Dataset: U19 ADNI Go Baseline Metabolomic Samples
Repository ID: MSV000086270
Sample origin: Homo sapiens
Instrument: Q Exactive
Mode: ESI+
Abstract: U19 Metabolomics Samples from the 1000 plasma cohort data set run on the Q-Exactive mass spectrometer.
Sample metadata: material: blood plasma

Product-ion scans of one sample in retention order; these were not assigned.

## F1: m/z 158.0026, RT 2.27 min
55.935  35
72.081  8
72.938  14
78.997  19
88.969  9
90.948  11
90.977  18
97.008  48
106.992  98
107.951  12
113.964  48
125.002  100
125.961  8
128.951  54
131.974  19
135.945  27
146.961  23
153.956  8

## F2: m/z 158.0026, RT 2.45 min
55.935  36
72.081  6
72.938  13
78.997  19
88.969  8
90.948  13
90.977  19
97.008  49
106.992  94
107.951  13
113.964  45
125.002  100
125.961  6
128.951  54
131.974  18
135.945  23
146.961  16
153.956  7

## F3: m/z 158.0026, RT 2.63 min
55.935  28
72.081  8
72.938  10
78.997  16
88.969  9
90.948  10
90.977  27
97.008  49
106.992  89
107.951  7
113.964  41
125.002  100
125.961  6
128.951  54
131.974  14
135.945  27
146.961  15
153.956  9

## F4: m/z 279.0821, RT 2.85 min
67.915  9
71.969  8
75.901  9
78.042  8
80.948  100
82.945  41
90.977  23
149.023  50
192.903  9
200.177  11
219.057  89
230.811  10
247.014  9
261.073  29

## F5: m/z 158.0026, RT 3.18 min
55.935  28
70.066  5
72.081  12
72.938  8
78.997  15
90.948  9
90.977  51
97.008  45
98.097  7
106.992  84
107.951  8
113.964  33
125.002  100
125.961  6
128.951  33
131.974  16
135.945  18
146.961  10

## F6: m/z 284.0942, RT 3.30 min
64.057  7
68.963  6
80.948  100
85.029  8
90.977  38
122.160  7
150.924  7
173.972  6
188.222  6
217.081  10
255.320  8
284.094  77

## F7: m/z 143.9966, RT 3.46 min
58.066  5
62.930  4
72.081  17
84.960  44
98.097  4
100.112  100
102.970  8
103.956  7
114.115  31
115.119  4
120.024  16
120.981  4
121.966  24
122.019  4

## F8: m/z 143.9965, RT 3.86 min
58.066  4
62.930  6
72.081  15
84.960  35
85.076  3
100.112  100
101.116  4
102.970  7
103.956  10
114.115  25
120.023  10
120.981  4
121.966  34

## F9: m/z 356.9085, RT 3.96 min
52.046  5
80.948  17
82.945  8
89.985  5
89.995  5
90.977  100
96.922  9
130.974  6
203.864  6
220.934  65
288.921  26
293.154  6
298.220  6

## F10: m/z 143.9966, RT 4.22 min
58.066  3
62.930  10
72.081  13
84.960  25
98.097  4
100.112  100
102.970  6
103.956  19
114.115  17
120.024  7
121.966  63

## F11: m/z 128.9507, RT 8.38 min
77.999  9
86.007  6
87.004  100
96.010  11
111.968  5
112.967  4
113.964  82

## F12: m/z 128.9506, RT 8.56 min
77.999  10
86.007  6
87.004  100
96.010  10
111.968  6
113.964  82

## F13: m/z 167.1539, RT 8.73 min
84.960  100
102.970  19
120.981  7
125.986  4
143.996  5
146.030  5
167.154  18
